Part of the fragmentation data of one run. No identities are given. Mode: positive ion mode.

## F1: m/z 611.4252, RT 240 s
**Tall** 611.425 / 564.426
**Medium** 499.298 / 304.345
**Short** 593.411 / 490.348 / 452.298 / 460.898 / 67.933 / 108.858 / 88.087 / 65.988 / 85.961

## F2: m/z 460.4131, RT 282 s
**Tall** 460.413
**Medium** 140.143 / 348.287
**Short** 321.276 / 304.337 / 319.322 / 338.050 / 159.087

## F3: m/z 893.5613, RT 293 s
**Tall** 625.516 / 749.521 / 146.981 / 808.574 / 86.096 / 304.330
**Medium** 603.534 / 304.371 / 504.348 / 882.591 / 256.191 / 78.877 / 357.373 / 162.956 / 295.310
**Short** 129.920

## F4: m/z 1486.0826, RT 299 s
**Tall** 184.073 / 601.520 / 603.535
**Medium** 602.524
**Short** 600.509 / 210.846 / 604.536 / 599.501 / 730.541 / 756.554 / 185.077 / 198.089 / 265.253 / 125.000 / 304.347 / 605.547

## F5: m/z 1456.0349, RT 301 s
**Tall** 599.504 / 575.504 / 597.488
**Medium** 598.490 / 573.488 / 576.507 / 577.518 / 601.518 / 164.008 / 210.871 / 600.509
**Short** 263.237 / 574.490 / 306.279 / 740.518 / 184.073 / 337.274 / 304.344 / 210.895 / 319.263 / 738.504 / 695.464 / 121.101

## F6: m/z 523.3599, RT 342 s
**Tall** 184.073 / 185.077
**Medium** 210.873
**Short** 86.096 / 304.355 / 186.078 / 104.107

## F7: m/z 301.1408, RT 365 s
**Tall** 301.141
**Medium** 58.065 / 140.144 / 188.225 / 76.888

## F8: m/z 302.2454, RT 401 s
**Tall** 302.245 / 211.069 / 211.094 / 112.896
**Medium** 55.896 / 57.894

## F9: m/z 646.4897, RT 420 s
**Tall** 646.491 / 534.364
**Short** 631.461 / 304.348 / 599.490 / 541.451 / 207.815

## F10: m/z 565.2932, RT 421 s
**Tall** 565.296 / 211.055 / 304.350
**Medium** 211.079

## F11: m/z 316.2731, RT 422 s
**Tall** 74.060
**Medium** 316.272 / 112.896 / 271.731 / 304.361
**Short** 251.714 / 106.005 / 74.993

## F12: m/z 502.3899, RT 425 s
**Tall** 439.321
**Medium** 211.166 / 353.246 / 304.350
**Short** 133.101 / 87.869 / 299.197 / 374.734 / 111.081

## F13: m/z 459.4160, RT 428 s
**Tall** 74.096 / 403.203
**Medium** 347.140
**Short** 291.080

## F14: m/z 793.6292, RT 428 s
**Tall** 250.178 / 221.175 / 81.019 / 266.173 / 214.097
**Medium** 248.163 / 406.292 / 178.120 / 220.167 / 94.026 / 206.152
**Short** 304.338 / 236.165 / 551.324 / 580.475 / 150.090 / 80.075

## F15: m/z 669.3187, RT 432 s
**Tall** 669.318 / 210.983
**Medium** 304.354 / 257.781
**Short** 378.700 / 612.183

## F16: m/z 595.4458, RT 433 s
**Tall** 595.446 / 210.878 / 210.185
**Medium** 304.333 / 112.896
**Short** 304.367 / 262.194 / 487.340 / 113.985 / 186.213

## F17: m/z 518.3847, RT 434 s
**Tall** 417.219 / 473.282
**Medium** 361.156
**Short** 417.154 / 304.344 / 112.896 / 244.828 / 109.113

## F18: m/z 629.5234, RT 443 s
**Tall** 629.523 / 517.398 / 431.338
**Medium** 543.461 / 211.904 / 211.879
**Short** 487.398 / 304.341 / 461.335 / 475.402 / 69.944 / 64.040 / 167.207 / 129.862

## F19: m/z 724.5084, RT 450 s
**Tall** 567.324 / 623.386 / 511.262 / 679.449
**Medium** 495.266 / 551.329 / 661.442 / 605.377
**Short** 607.392 / 567.426 / 549.311 / 232.897 / 304.331 / 304.364 / 63.034 / 248.870 / 328.305 / 68.038 / 395.730 / 261.860 / 259.995 / 122.848 / 103.083

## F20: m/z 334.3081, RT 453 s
**Tall** 334.307 / 212.238
**Medium** 304.347 / 257.875 / 302.750 / 119.070

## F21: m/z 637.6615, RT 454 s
**Tall** 326.342
**Medium** 304.356
**Short** 312.324 / 270.956

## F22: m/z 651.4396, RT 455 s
**Tall** 326.342 / 242.926
**Medium** 226.951 / 174.938 / 106.950 / 304.346
**Short** 79.080 / 536.645 / 63.052 / 170.206

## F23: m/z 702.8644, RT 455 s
**Tall** 226.952
**Medium** 362.927
**Short** 158.964 / 294.939 / 304.355 / 446.709 / 106.068 / 58.961

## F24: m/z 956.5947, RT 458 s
**Tall** 427.252 / 133.101
**Medium** 304.347 / 171.101 / 153.090
**Short** 427.184 / 189.112 / 127.075 / 149.095 / 279.090 / 249.741 / 147.081 / 147.140 / 124.106

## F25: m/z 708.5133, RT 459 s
**Tall** 102.128
**Medium** 304.356 / 232.897 / 551.327 / 242.926 / 607.394 / 495.265
**Short** 88.112 / 141.840 / 121.008 / 111.097 / 507.971 / 103.919 / 84.042

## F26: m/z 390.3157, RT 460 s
**Tall** 390.317
**Medium** 304.356
**Short** 278.051

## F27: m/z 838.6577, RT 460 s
**Tall** 88.112 / 226.952 / 362.927
**Medium** 430.914 / 304.357
**Short** 294.938 / 648.033

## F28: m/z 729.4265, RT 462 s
**Tall** 427.252
**Medium** 303.179 / 304.341
**Short** 405.139 / 137.090 / 320.906 / 211.146 / 229.003

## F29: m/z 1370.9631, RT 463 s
**Tall** 607.392 / 608.396 / 663.455 / 664.459 / 551.329 / 552.333
**Medium** 495.267 / 496.271
**Short** 211.170 / 304.338

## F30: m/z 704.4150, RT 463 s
**Tall** 704.415 / 226.952
**Medium** 227.955
**Short** 304.326 / 304.366 / 158.965 / 90.977 / 96.012 / 355.040 / 272.317 / 92.980

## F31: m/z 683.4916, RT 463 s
**Tall** 554.338 / 610.401 / 553.335 / 498.276 / 497.274 / 150.055 / 609.398 / 615.497 / 666.467
**Medium** 496.267 / 552.332
**Short** 610.291 / 554.243 / 151.059 / 149.133 / 345.241 / 109.101 / 401.258 / 81.070 / 298.890

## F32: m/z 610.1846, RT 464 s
**Tall** 355.070 / 239.095 / 339.289 / 575.504 / 313.274 / 311.258 / 299.062 / 337.274 / 285.009
**Medium** 91.057 / 167.055 / 418.996 / 498.276 / 415.036 / 497.274 / 73.047 / 95.086
**Short** 373.080 / 344.976 / 109.101 / 83.085 / 81.070 / 221.084 / 554.338 / 400.984 / 123.117 / 97.101 / 121.101

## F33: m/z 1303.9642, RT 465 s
**Tall** 685.437 / 686.440 / 641.513 / 642.516
**Short** 420.885 / 488.874

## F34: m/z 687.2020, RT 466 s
**Tall** 361.026 / 360.029 / 362.027 / 359.028 / 91.057 / 239.095 / 167.056 / 356.071 / 357.068 / 432.088 / 358.068 / 240.096 / 431.087 / 355.069 / 241.092 / 73.047
**Medium** 225.043 / 430.090 / 226.043 / 300.063 / 212.036 / 301.061 / 287.008 / 299.062 / 227.042 / 286.010 / 285.009 / 421.994

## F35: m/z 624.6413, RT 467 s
**Tall** 88.112 / 226.951 / 216.923
**Medium** 339.289 / 325.275 / 589.519 / 304.348
**Short** 158.964 / 90.977 / 95.086 / 97.101 / 352.897 / 337.275 / 239.097 / 135.117

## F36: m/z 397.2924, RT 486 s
**Tall** 173.042 / 285.167 / 303.178 / 191.053 / 210.774 / 397.293
**Medium** 155.031
**Short** 304.332 / 304.366 / 239.744 / 83.967 / 104.013 / 54.905

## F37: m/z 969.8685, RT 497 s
**Tall** 88.112
**Medium** 89.115
**Short** 430.319 / 846.570 / 519.555 / 925.353 / 84.063 / 67.979 / 420.837

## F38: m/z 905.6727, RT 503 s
**Tall** 623.502 / 601.521 / 625.517 / 603.536
**Medium** 304.345
**Short** 265.254 / 750.106 / 95.085 / 604.536 / 303.228 / 263.236 / 67.054

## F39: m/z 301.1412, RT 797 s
**Tall** 301.140 / 213.340
**Medium** 179.444 / 213.725 / 78.276 / 115.509 / 78.057

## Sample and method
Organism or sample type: Komagataella phaffii
Acquired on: Q Exactive HF
Study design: Lipidomics of the yeast Komagataella phaffii was used as a benchmark material to validate lipid class quantification. Six replicate data-dependent runs were acquired with two-dimensional HILIC and reverse-phase LC-MS/MS in positive ion mode. There are no experimental groups to compare.
Material: yeast cells lipid extract
Method: 2D HILIC-RP LC-MS/MS, positive mode, Q Exactive HF, data-dependent
Study: Komagataella phaffii lipids 2D RP HILIC
